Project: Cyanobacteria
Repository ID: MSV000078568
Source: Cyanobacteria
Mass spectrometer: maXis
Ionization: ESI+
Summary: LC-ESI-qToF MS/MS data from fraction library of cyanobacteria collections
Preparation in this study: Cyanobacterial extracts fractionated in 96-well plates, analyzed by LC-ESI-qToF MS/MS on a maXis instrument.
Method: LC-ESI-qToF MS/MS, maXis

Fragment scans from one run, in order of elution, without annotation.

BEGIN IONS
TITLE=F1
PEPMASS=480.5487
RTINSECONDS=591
129.9913 4
142.1608 4
146.9681 5
208.2001 7
227.9996 5
240.1943 6
243.2545 5
266.1110 4
269.3121 4
270.3157 5
345.9082 5
347.7466 6
393.2081 4
406.1189 4
475.3969 4
477.3387 4
478.7809 5
480.5473 100
END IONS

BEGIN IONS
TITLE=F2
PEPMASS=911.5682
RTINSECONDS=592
220.2205 1
222.1919 1
226.9485 3
237.2288 1
292.2110 1
329.2649 1
399.2774 2
430.9162 1
513.3031 5
514.3082 2
569.4383 1
584.3206 1
625.5093 1
799.9418 1
851.2023 1
851.7540 1
909.6505 2
911.5698 100
END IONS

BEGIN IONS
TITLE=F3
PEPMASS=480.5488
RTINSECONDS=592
181.0294 4
205.1044 4
232.1292 4
233.1158 5
256.3024 4
270.2946 5
343.8974 4
414.2814 4
418.3341 4
463.2470 4
464.7775 4
477.3337 4
478.5404 4
478.7790 4
480.5480 100
END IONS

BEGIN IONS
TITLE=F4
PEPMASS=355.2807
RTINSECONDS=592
105.0699 19
122.0957 10
123.0985 10
129.0717 14
199.0697 10
209.1086 11
214.0997 10
217.1167 18
227.0959 11
258.1170 10
266.1217 21
273.1536 12
287.1165 10
301.1581 10
305.1292 12
313.2869 11
331.2893 12
355.2789 100
END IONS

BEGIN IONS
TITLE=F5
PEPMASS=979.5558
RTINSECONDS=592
199.0052 11
226.9556 15
293.0553 13
294.9425 10
304.1392 9
362.9301 12
404.9285 10
421.1598 10
439.3355 9
440.9472 14
461.1247 10
909.5520 12
911.5703 100
912.5739 43
913.5654 27
914.5707 11
933.5383 25
934.5394 12
END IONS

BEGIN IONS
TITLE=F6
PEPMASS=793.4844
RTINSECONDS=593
158.9659 17
184.8899 10
184.9657 10
220.1882 11
226.9508 29
287.0932 10
333.2366 23
365.1924 10
368.0925 11
470.2560 11
498.9590 11
517.2744 41
518.2814 11
520.2723 11
631.4276 9
754.3680 11
791.5500 10
793.4869 100
END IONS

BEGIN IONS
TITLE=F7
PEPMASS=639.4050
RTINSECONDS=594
199.0924 10
217.1744 10
226.9545 16
261.2506 9
276.0759 10
283.2617 23
355.2656 10
475.2584 9
477.2260 9
502.2409 10
529.2492 10
556.2183 10
569.3144 17
636.3619 9
636.4858 10
637.3101 14
637.3853 12
639.4099 100
END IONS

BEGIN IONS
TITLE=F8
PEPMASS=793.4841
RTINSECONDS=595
117.0493 10
145.0995 7
175.1494 6
348.2891 7
367.2073 6
398.8723 7
450.8279 6
462.2970 7
498.2170 7
517.2774 21
530.9128 7
573.6974 6
615.4066 7
632.7133 7
661.1662 7
686.4435 8
763.4972 8
793.4848 100
END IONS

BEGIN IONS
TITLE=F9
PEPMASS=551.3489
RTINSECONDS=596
226.9521 3
265.9649 4
267.1545 3
481.2645 11
482.2700 3
483.2614 3
528.4850 5
529.4921 3
548.2770 4
548.3602 6
548.4755 3
548.5216 3
548.6086 2
549.2620 4
549.3448 7
549.4086 3
549.4844 3
551.3535 100
END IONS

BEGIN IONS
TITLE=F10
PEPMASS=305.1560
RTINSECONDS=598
149.1234 6
166.1672 7
171.9454 11
179.0720 7
184.0087 6
191.1831 7
236.0454 5
303.1103 14
305.1566 100
END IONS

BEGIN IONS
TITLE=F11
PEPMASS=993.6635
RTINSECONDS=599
129.9824 5
191.9930 6
199.1682 6
226.9537 10
228.2012 5
229.2065 5
268.9760 6
275.0056 6
446.9064 10
491.2668 6
522.6060 7
523.6000 8
692.8459 6
711.1913 6
741.5063 5
793.4807 11
794.4985 6
993.6668 100
END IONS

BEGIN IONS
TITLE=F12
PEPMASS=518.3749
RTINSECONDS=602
198.2143 21
204.9848 32
226.9498 22
249.0656 26
265.9683 22
270.3158 38
305.1295 100
306.1290 25
361.1941 84
401.9266 22
418.2642 25
448.2283 29
451.3730 67
452.3853 45
473.3204 98
474.3223 24
485.2975 24
515.2859 25
END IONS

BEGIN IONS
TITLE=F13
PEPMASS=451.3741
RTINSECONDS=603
76.0125 6
127.1436 5
314.8475 7
381.2964 5
392.2344 6
413.2646 17
419.2510 7
433.2625 6
435.2865 6
448.2666 5
448.7597 6
449.1961 5
449.3502 6
451.3746 100
END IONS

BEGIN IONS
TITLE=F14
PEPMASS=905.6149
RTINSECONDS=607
179.1469 3
199.1686 3
200.1712 3
226.9518 5
227.2012 9
229.2068 2
272.9536 3
362.9262 4
401.2215 2
430.9214 4
634.8813 4
769.4839 3
770.8452 3
900.6508 2
901.6523 5
902.6606 3
903.5665 7
905.6174 100
END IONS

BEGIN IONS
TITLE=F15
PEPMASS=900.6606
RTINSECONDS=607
181.1316 13
185.1203 12
197.2408 12
199.1708 82
200.1738 25
226.9534 22
227.2004 100
228.1999 19
320.8645 12
363.0283 13
392.2033 13
400.9504 12
480.5437 15
582.5992 13
661.3002 12
674.3019 14
898.6166 19
900.6660 65
END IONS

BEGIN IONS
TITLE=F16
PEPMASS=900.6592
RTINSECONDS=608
199.1693 69
200.1690 14
201.1140 7
226.9522 10
227.1997 100
228.2003 15
229.2052 7
291.2325 7
319.2370 7
355.2358 7
371.1692 7
745.8107 9
769.4705 10
832.4310 8
892.3412 7
897.6295 9
898.6302 14
900.6541 60
END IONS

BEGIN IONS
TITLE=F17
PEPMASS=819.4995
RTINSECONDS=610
158.9614 6
165.0197 4
174.1393 4
175.0360 4
226.9506 9
362.9130 10
497.2992 7
517.2762 16
518.2776 8
519.2922 5
543.2953 14
544.2857 8
747.4795 4
755.4833 4
815.5132 10
816.5228 15
817.5210 5
819.4996 100
END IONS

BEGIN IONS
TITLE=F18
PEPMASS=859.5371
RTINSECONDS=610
199.1656 86
200.1778 23
227.1989 100
228.1980 50
374.7433 23
432.2808 25
476.2263 25
480.5576 28
487.3748 29
583.8766 24
651.8897 28
696.6174 25
793.5492 32
856.6308 41
857.4882 22
857.6377 36
857.7044 28
859.5397 89
END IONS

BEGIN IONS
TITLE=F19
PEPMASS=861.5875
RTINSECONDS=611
158.9684 1
199.1682 3
200.1730 2
226.9522 2
227.1991 3
228.2038 3
361.2855 1
430.9303 2
508.5856 1
523.2911 1
731.4119 1
770.0277 1
794.5703 1
857.6473 4
858.6514 2
859.1069 2
859.5360 7
861.5897 100
END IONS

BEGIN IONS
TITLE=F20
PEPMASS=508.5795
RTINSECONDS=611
147.0768 7
226.9447 7
239.9601 6
254.2849 6
285.3390 7
306.8912 6
322.3667 7
324.3816 6
371.1613 6
393.2084 6
411.3905 7
438.2326 8
443.4169 6
454.2191 7
456.8187 7
505.1354 6
506.5704 17
508.5802 100
END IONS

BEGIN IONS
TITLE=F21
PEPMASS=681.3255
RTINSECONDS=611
221.1165 11
226.9510 17
252.8904 10
449.2548 15
493.2643 29
502.2421 14
521.2883 19
548.2640 12
565.2824 17
594.3176 29
595.3219 27
597.3305 13
613.3464 13
621.3090 19
635.3002 11
677.5447 12
678.5475 16
681.3262 100
END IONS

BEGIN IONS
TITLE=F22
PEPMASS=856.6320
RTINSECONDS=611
111.0811 7
150.0558 7
189.8618 7
197.1511 7
198.2200 7
199.1698 95
200.1731 20
201.1745 11
224.8761 7
227.2000 87
228.2035 16
437.1527 7
482.8691 7
652.3882 7
853.5186 10
853.7211 9
854.5895 11
856.6331 100
END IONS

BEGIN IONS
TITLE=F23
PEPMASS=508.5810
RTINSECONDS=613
116.1167 5
135.0015 3
200.9531 5
211.0849 3
226.9548 4
265.9556 5
270.3193 3
286.3081 4
287.1436 4
306.8878 5
338.3840 3
414.7682 4
423.1724 4
425.1768 4
427.1736 4
437.2411 5
442.2904 4
508.5799 100
END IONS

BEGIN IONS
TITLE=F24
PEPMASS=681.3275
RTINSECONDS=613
226.9493 30
297.1276 33
345.7532 29
362.9276 37
448.2624 29
501.2159 27
521.2828 36
579.2990 38
593.3217 34
594.3236 55
595.3260 61
598.3888 55
613.3401 35
677.5406 45
678.4962 72
678.5506 39
679.4885 59
681.3273 100
END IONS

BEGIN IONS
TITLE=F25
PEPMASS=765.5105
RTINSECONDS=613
158.9634 10
185.0416 8
226.9518 18
292.2352 7
378.3005 7
378.9201 8
392.6681 7
430.9071 7
497.3058 15
509.2727 10
511.2835 8
511.3679 8
566.9011 8
605.5572 7
634.8700 12
762.5743 7
763.5744 8
765.5118 100
END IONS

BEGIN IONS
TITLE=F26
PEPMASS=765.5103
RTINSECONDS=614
226.9573 10
291.1885 4
362.9381 6
430.9108 5
497.3075 7
498.3028 7
498.9014 4
509.2705 10
510.2741 8
566.9187 6
587.4700 5
699.9634 4
761.5782 3
762.5759 6
763.4680 5
763.5390 4
763.5942 5
765.5128 100
END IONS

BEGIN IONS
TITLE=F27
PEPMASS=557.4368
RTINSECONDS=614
218.9204 7
226.9564 6
227.9550 8
249.1949 6
340.3678 6
352.8991 6
358.2809 8
362.9182 6
374.1239 6
391.1830 7
444.8938 6
469.3119 7
555.2478 6
555.2849 10
555.3141 6
555.3829 10
555.5058 6
557.4377 100
END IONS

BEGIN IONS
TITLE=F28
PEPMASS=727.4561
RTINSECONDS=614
157.0822 10
166.0494 9
232.1327 10
295.1619 10
298.9145 9
343.9941 9
362.9272 9
495.5867 10
507.2809 10
524.8316 23
527.9001 14
568.3713 9
568.4925 9
592.8019 16
657.3802 11
690.9673 11
725.7772 17
727.4605 100
END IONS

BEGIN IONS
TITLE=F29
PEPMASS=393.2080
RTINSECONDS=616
97.8630 9
120.9880 6
149.0216 6
160.1251 6
167.0280 7
183.1515 7
240.8861 5
247.0944 6
255.9351 7
258.9528 6
325.1604 7
346.7905 6
356.1745 10
362.1983 7
391.1201 13
391.1555 8
391.2342 7
393.2108 100
END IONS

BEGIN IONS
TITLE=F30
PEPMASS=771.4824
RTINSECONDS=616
120.0921 13
143.0714 10
148.9269 12
158.9619 12
197.0675 11
226.9519 56
229.9999 10
264.9247 10
265.9670 10
362.9243 17
430.9179 15
431.9093 11
498.9020 23
566.8891 14
588.4843 12
767.5161 11
768.5114 12
771.4830 100
END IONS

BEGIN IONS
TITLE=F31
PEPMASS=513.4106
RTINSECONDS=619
140.0429 6
177.1123 9
226.9505 7
280.8657 7
306.8849 13
319.3300 8
336.8084 7
342.1770 8
347.1355 9
348.1115 8
361.3052 8
406.0720 7
465.8136 7
506.2106 6
511.3671 9
511.4627 7
511.8144 7
513.4131 100
END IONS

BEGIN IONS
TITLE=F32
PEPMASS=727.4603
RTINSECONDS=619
195.0945 9
199.0282 8
219.1062 8
226.9603 11
235.2027 9
250.8757 9
294.9366 8
303.1517 8
311.2540 9
320.8683 13
382.0031 8
406.2645 8
563.4595 10
660.4308 10
693.6387 11
694.4409 8
725.6058 19
727.4568 100
END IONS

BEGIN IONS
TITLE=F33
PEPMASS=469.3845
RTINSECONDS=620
129.9850 6
152.0104 7
158.9638 5
265.9588 7
284.1675 5
349.8813 5
401.2298 6
403.8732 6
426.4548 6
427.2801 8
436.3135 7
456.0969 5
466.5338 20
466.7565 9
466.8217 8
467.2918 6
467.5319 10
469.3847 100
END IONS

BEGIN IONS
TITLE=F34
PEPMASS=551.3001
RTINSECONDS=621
421.2020 5
435.2203 14
436.2074 6
449.2350 8
450.2459 15
451.2376 9
477.2602 5
481.2595 5
493.2578 6
495.2696 9
507.2756 7
509.3139 6
521.2792 6
522.2938 7
523.3082 44
524.3096 15
549.3322 5
551.3017 100
END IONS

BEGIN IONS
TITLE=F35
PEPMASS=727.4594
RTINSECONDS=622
141.0527 12
197.9738 11
210.8944 12
320.8619 20
380.2350 10
388.0992 10
405.2661 11
475.2309 11
489.3462 12
568.5113 14
592.8117 20
593.2836 10
625.4511 19
655.1473 11
657.3618 11
685.4286 12
724.5249 13
727.4625 100
END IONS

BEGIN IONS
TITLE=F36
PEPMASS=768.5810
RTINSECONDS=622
171.1373 4
199.1695 45
200.1727 14
226.9510 11
227.2003 37
228.2049 10
255.2274 8
362.9220 5
430.9144 4
495.2950 3
498.9000 7
566.8929 6
589.4768 4
634.8749 3
751.5939 4
765.5154 21
766.5164 15
768.5828 100
END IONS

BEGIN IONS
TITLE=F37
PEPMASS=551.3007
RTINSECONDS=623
407.2282 15
408.2185 7
422.2158 7
435.2162 14
436.2205 8
449.2365 11
450.2346 11
477.2618 7
481.2677 10
493.2499 6
495.2751 9
508.3442 6
509.3151 17
523.2629 14
523.3071 24
524.2993 13
525.3120 7
551.3019 100
END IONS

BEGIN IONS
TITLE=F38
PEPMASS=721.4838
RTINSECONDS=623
155.0633 9
185.0444 8
226.9521 8
301.1761 8
362.9221 13
447.1089 10
491.2587 11
491.3072 8
498.8087 8
515.9015 11
582.3205 14
582.7961 8
717.5553 13
718.5178 12
718.8053 27
719.4714 49
719.8303 14
721.4855 100
END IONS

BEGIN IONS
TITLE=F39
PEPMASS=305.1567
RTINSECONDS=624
149.0264 6
238.9049 7
266.1148 5
303.0935 8
303.1266 8
303.1530 13
303.2000 6
305.1583 100
END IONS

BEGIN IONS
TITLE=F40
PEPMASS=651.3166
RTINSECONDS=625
435.2171 2
463.2139 2
477.2275 4
478.2336 3
505.2590 1
550.2516 2
561.2838 3
562.2867 4
563.2670 3
564.2698 3
565.2744 2
577.2790 2
578.2894 26
579.2927 10
580.2939 2
623.2878 3
633.3039 2
651.3191 100
END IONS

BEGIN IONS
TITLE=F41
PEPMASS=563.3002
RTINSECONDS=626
158.9618 16
196.2106 6
226.9556 15
294.9404 7
330.1896 5
333.1872 4
362.9230 9
447.2170 10
461.2345 9
462.2388 7
521.3538 5
535.2986 16
536.2711 5
536.3011 8
537.3159 6
561.3298 7
561.4032 7
563.2981 100
END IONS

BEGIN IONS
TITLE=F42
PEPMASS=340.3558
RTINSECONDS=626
62.9808 4
88.0737 4
147.0625 4
171.1323 4
191.0925 4
215.1790 6
262.1492 4
265.1967 5
281.1690 6
295.1755 5
298.7217 5
338.1096 5
340.3568 100
END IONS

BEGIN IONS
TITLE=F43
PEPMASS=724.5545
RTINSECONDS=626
138.9943 4
197.9849 3
199.1682 71
200.1700 8
202.1795 4
227.1997 88
228.2037 12
243.1991 3
247.2101 3
389.8417 3
397.0423 3
517.0592 4
721.4777 10
721.5182 8
722.4915 7
722.5125 7
722.6295 4
724.5569 100
END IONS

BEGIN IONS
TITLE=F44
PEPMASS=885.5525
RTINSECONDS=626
97.0280 10
160.1174 9
226.9517 13
270.9743 10
271.1808 10
319.9060 9
329.2585 9
405.8430 10
430.9272 11
469.3698 10
491.3776 10
514.3203 10
617.5369 9
629.2842 11
631.3829 12
657.3541 9
819.4872 10
885.5548 100
END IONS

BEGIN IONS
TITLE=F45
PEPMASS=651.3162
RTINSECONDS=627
158.9630 4
435.2159 5
450.2369 4
463.2135 4
477.2285 6
478.2387 8
550.2515 5
551.2599 4
561.2814 6
563.2731 3
564.2811 4
577.2808 7
578.2899 41
579.2916 17
623.2831 3
633.3137 4
649.4601 5
651.3173 100
END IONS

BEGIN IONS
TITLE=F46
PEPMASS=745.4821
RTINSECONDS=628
145.0731 9
158.9678 17
203.0547 9
226.9514 15
272.1679 10
320.8640 9
333.1179 9
378.3274 10
430.9078 13
446.9064 9
469.9799 9
472.9047 19
491.2570 16
499.8887 9
676.3491 9
742.5552 11
743.4251 16
745.4881 100
END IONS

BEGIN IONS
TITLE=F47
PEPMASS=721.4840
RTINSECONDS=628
171.1380 61
172.1372 9
199.1704 31
200.1694 11
226.9506 8
227.1979 38
228.2063 10
247.2085 8
255.2310 100
256.2345 16
362.9308 13
581.3201 12
717.4565 11
718.3295 8
718.8148 28
719.4135 10
719.8187 14
721.4825 45
END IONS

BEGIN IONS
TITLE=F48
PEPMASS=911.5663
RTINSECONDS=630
219.0999 2
226.9470 3
265.9604 3
442.4119 3
489.3017 3
494.5643 88
495.5665 27
496.2895 3
496.5727 9
548.4775 4
657.3457 16
658.3481 7
659.2744 3
659.3542 3
770.8552 4
907.5532 4
909.5439 3
911.5697 100
END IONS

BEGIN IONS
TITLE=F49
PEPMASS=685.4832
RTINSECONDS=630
129.9875 2
157.1046 2
307.0971 2
430.9197 2
463.2691 2
528.2474 2
541.2133 3
542.2319 2
543.2371 2
556.1436 2
559.2740 2
624.4554 2
641.2789 2
643.2861 3
683.4319 19
683.5411 3
683.7792 2
685.4839 100
END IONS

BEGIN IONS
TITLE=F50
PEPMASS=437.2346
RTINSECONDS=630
129.1262 8
184.8890 6
185.1526 6
226.9463 7
233.1131 9
243.9383 7
301.1736 6
307.1146 8
318.7571 6
320.6931 6
320.8663 10
321.8632 7
322.8709 7
383.1275 8
435.2118 7
435.2917 7
435.3239 8
437.2331 100
END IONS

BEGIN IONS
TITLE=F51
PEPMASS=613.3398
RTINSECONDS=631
121.1040 8
122.0982 8
217.1247 8
259.0231 8
267.0050 8
304.9594 10
328.1782 10
361.2706 9
388.8912 9
429.2452 8
523.2914 9
542.9171 10
610.3369 8
611.2912 9
611.3314 13
611.4010 13
611.4379 22
613.3378 100
END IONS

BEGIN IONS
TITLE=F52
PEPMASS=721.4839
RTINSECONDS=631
133.0867 4
165.1222 4
171.1382 7
176.1333 4
184.8927 3
226.9557 6
255.2324 3
301.1447 4
377.2174 4
441.2899 5
466.2382 4
572.2280 4
596.5305 4
717.4789 3
718.8086 12
719.4746 4
719.8151 7
721.4856 100
END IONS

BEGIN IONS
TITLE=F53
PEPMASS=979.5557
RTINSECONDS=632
83.0937 8
158.9660 9
226.9489 11
362.9180 8
420.7888 7
421.1441 9
498.8927 7
566.9039 9
591.8828 9
657.3443 14
658.3518 11
740.7915 9
911.5681 100
912.5737 34
913.5833 28
914.5811 18
915.5757 10
933.6089 8
END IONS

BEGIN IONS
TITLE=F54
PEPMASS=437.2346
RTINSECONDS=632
184.8871 8
210.8479 10
226.9583 10
229.1855 8
231.0937 8
252.8652 8
293.0864 7
300.9928 7
320.8657 15
371.1627 7
375.2640 8
417.2489 6
419.3571 10
435.2450 9
435.2865 15
435.3446 7
437.2350 100
END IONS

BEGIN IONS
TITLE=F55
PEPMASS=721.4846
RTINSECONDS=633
147.1156 4
158.9653 11
204.9395 4
209.1895 4
398.9799 4
464.0106 4
468.2646 5
564.4020 4
645.7159 4
657.3698 4
678.7794 4
692.7470 4
717.4710 4
717.8099 4
718.8168 6
719.4753 33
719.8239 11
721.4869 100
END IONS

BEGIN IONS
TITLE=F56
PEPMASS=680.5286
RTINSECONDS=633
171.1393 24
172.1379 14
199.1702 50
227.2005 100
228.2040 22
255.2338 37
353.2318 13
503.2375 13
531.2409 27
549.2828 15
591.2591 27
592.2674 27
593.2784 37
594.2789 19
614.3411 14
677.4877 28
678.4849 19
680.5273 66
END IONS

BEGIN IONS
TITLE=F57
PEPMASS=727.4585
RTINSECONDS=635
121.0668 8
164.9211 18
184.8928 7
199.0955 7
226.9534 7
232.9073 17
300.8987 11
302.8916 7
473.2800 8
485.2601 7
524.8165 11
592.8111 10
605.2752 7
659.2579 12
685.4258 11
724.5641 8
725.5975 7
727.4607 100
END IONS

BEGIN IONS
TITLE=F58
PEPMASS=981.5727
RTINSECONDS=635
158.9635 19
226.9503 20
442.2907 8
457.2149 8
470.9777 9
641.1625 8
659.3893 12
660.3790 11
783.5354 8
910.5070 11
911.5637 12
913.5903 100
914.5901 49
915.5947 24
916.6062 9
935.5771 9
936.5807 9
937.5696 9
END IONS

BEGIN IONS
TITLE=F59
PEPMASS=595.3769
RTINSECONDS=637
136.0792 9
142.9406 12
155.0659 9
158.9688 9
164.9203 32
184.8827 19
226.9558 11
259.1132 11
282.8840 10
283.3126 11
337.1519 9
339.3188 9
362.9565 11
525.2874 21
550.5916 10
563.3583 9
593.4634 11
595.3791 100
END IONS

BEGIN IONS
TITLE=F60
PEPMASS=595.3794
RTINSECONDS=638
155.0661 7
158.9712 9
164.9206 13
174.0770 7
184.0120 8
213.1000 8
231.0913 8
253.0780 10
280.1361 8
325.2579 7
326.2709 8
362.9259 7
511.3244 7
515.2247 7
525.2875 10
525.4029 8
530.2910 8
595.3839 100
END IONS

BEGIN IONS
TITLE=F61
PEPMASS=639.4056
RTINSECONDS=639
107.9675 7
157.1023 7
158.0192 7
187.1488 10
213.1143 7
226.9492 13
228.0304 7
230.9912 8
283.2688 10
361.2750 7
500.9138 7
570.3188 10
575.5116 7
630.2840 8
631.9440 8
637.3640 7
637.4835 7
639.4078 100
END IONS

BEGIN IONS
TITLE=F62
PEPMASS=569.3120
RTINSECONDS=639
129.9895 16
144.9378 10
158.9649 23
214.1208 10
226.9523 28
265.9637 9
321.2570 11
362.9284 34
430.9114 17
503.3489 10
506.3316 9
548.6116 10
563.3489 11
566.0920 10
566.3710 33
566.8677 23
567.3740 24
569.3145 100
END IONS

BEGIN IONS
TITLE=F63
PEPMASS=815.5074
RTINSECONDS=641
106.0710 14
119.0857 16
158.9594 14
226.9474 25
261.2185 15
333.2407 40
397.2284 16
399.2315 13
437.2318 15
494.5687 13
517.2778 16
639.5079 14
676.9186 14
691.3224 14
747.4930 22
762.4966 16
813.6379 14
815.5068 100
END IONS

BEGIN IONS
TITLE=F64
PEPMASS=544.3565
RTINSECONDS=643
134.9992 6
146.1130 8
160.0796 7
235.0924 7
252.8842 7
260.2470 12
270.9781 12
278.2397 8
294.3655 6
377.1516 7
456.3213 7
458.9397 7
502.5356 7
530.4567 18
541.3538 7
542.3309 12
542.3810 6
544.3563 100
END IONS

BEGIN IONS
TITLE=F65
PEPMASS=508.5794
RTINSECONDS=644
135.1195 6
142.9523 5
155.0631 6
182.2151 7
226.9517 9
238.9131 6
256.3008 6
284.3289 6
306.8961 6
417.2363 6
421.2257 7
437.2389 6
438.2412 6
441.2954 16
491.4258 5
505.4125 6
505.7889 6
508.5819 100
END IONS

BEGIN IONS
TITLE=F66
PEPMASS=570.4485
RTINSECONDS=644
150.1314 10
152.0287 10
158.9650 11
184.8764 11
201.1393 12
226.9515 24
263.1715 14
265.9615 12
299.1138 10
344.9839 9
362.9252 30
412.3761 11
430.9131 24
501.4164 10
530.9541 10
567.3878 11
568.4753 10
570.4511 100
END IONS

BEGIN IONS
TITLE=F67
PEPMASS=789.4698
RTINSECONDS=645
259.0776 4
271.1644 3
299.0735 5
429.3650 4
467.2603 12
468.2644 5
494.5661 4
495.2455 4
495.2962 12
496.2899 4
720.5309 5
721.4842 100
722.4910 53
723.4929 20
724.4938 6
744.4604 4
787.5564 12
789.4614 3
END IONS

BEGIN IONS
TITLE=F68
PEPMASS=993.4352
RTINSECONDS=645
206.8987 10
236.0150 11
340.8820 9
362.9181 11
429.3361 9
442.2896 9
467.2561 12
495.2932 25
496.3622 9
721.4872 100
722.4955 56
723.4896 15
724.4882 13
743.4612 18
856.6301 9
947.4326 12
948.4380 10
991.6266 21
END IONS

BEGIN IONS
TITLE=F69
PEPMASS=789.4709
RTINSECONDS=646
237.2273 3
311.2607 2
467.2615 9
468.2632 4
469.2747 3
473.3095 4
495.2946 12
496.2980 3
507.2537 3
721.4869 100
722.1302 2
722.4896 47
723.4897 11
724.4933 4
743.4599 4
743.5353 2
787.5583 5
789.4702 5
END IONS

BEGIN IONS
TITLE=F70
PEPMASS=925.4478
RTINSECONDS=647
158.9650 16
226.9508 21
441.2955 21
494.5689 69
495.2948 15
495.5671 33
496.5762 22
507.2531 11
508.5806 17
721.4858 100
722.4866 52
723.4943 19
743.4735 11
744.4616 14
790.4818 14
879.4365 25
881.4341 13
922.0096 38
END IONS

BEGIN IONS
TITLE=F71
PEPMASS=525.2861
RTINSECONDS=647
145.0468 2
184.8888 3
270.3112 4
300.0099 2
318.8709 2
351.7148 3
455.3156 3
480.5118 17
481.5151 4
522.3436 18
522.4505 2
522.5981 100
522.8463 14
523.3464 10
523.5987 55
523.7448 2
525.2892 22
END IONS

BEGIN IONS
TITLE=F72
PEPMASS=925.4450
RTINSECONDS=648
158.9635 18
226.9495 40
494.5616 96
495.2953 12
495.5695 54
496.5661 11
508.5752 11
721.4885 100
722.4839 49
723.4852 15
743.4546 10
789.9990 12
790.4817 10
791.4930 11
879.4364 24
880.4594 11
922.0073 28
922.5276 10
END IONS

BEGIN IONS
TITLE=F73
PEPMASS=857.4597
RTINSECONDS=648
121.0776 4
226.9530 4
311.2591 6
438.5025 10
439.5085 7
441.2965 30
442.3011 5
443.2952 6
467.2542 10
473.3339 4
495.2906 15
496.2878 5
721.4839 100
722.4897 52
723.4947 26
724.5076 5
854.6224 5
855.6227 11
END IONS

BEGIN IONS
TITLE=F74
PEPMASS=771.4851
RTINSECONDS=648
171.1399 16
226.9505 41
283.2228 10
284.2283 10
311.2572 17
362.9195 14
366.9554 8
430.9119 17
498.8945 24
519.4385 15
566.8871 9
634.8798 10
635.5598 8
649.1791 9
657.3588 9
701.3978 8
769.5406 13
771.4847 100
END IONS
